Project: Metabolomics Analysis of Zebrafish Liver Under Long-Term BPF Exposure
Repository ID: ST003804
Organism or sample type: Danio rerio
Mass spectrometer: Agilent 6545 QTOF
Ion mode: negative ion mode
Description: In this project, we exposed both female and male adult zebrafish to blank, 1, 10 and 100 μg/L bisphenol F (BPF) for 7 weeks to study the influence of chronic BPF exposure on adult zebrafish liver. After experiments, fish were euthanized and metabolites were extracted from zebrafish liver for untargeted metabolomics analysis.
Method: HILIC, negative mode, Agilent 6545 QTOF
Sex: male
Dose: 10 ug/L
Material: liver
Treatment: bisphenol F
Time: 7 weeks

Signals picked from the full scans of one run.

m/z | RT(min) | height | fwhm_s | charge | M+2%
957.0 | 0.31 | 2.6e2 | 8 | - | -
104.0 | 0.63 | 9.4e2 | 23 | - | -
101.1 | 0.64 | 5.1e2 | 26 | - | -
87.0 | 0.64 | 4.2e2 | 5 | - | -
155.0 | 0.69 | 3.7e2 | 21 | - | -
237.1 | 0.71 | 6.2e2 | 19 | - | -
258.9 | 0.71 | 4.3e2 | 15 | - | -
232.9 | 0.71 | 3.0e2 | 12 | - | -
169.1 | 0.72 | 7.2e2 | 17 | - | -
150.0 | 0.72 | 3.2e2 | 24 | - | -
195.9 | 0.72 | 2.7e2 | 10 | - | -
83.0 | 0.74 | 6.9e2 | 20 | - | -
97.0 | 0.74 | 6.4e2 | 18 | - | -
171.0 | 0.74 | 5.9e2 | 17 | - | -
171.1 | 0.74 | 3.1e2 | 19 | - | -
89.0 | 0.76 | 4.7e2 | 17 | - | -
116.9 | 0.77 | 1.3e3 | 19 | - | -
143.1 | 0.77 | 6.7e2 | 28 | - | -
173.0 | 0.81 | 2.1e3 | 15 | - | -
336.9 | 0.81 | 7.9e2 | 15 | - | -
208.9 | 0.84 | 6.8e2 | 15 | - | -
272.9 | 0.84 | 4.6e2 | 14 | - | -
136.0 | 0.84 | 3.8e2 | 23 | - | -
499.2 | 0.87 | 8.6e2 | 6 | - | -
513.2 | 0.87 | 7.2e2 | 5 | - | -
93.0 | 0.87 | 3.9e2 | 30 | - | -
865.5 | 0.89 | 3.0e4 | 5 | 1 | 15
509.3 | 0.89 | 1.8e4 | 5 | 1 | 6
485.1 | 0.89 | 7.7e2 | 7 | - | -
309.2 | 0.89 | 7.3e2 | 4 | - | -
332.2 | 0.89 | 5.5e2 | 5 | - | -
339.2 | 0.91 | 3.0e4 | 6 | 1 | 3
473.3 | 0.91 | 7.8e3 | 8 | 1 | 5
489.3 | 0.91 | 2.1e3 | 7 | 1 | -
465.3 | 0.91 | 9.0e2 | 5 | - | -
417.2 | 0.91 | 5.4e2 | 5 | - | -
381.2 | 0.91 | 4.4e2 | 7 | - | -
311.2 | 0.92 | 5.8e4 | 6 | 1 | 3
325.2 | 0.92 | 4.9e4 | 6 | 1 | 4
297.2 | 0.92 | 1.6e4 | 6 | 1 | 5
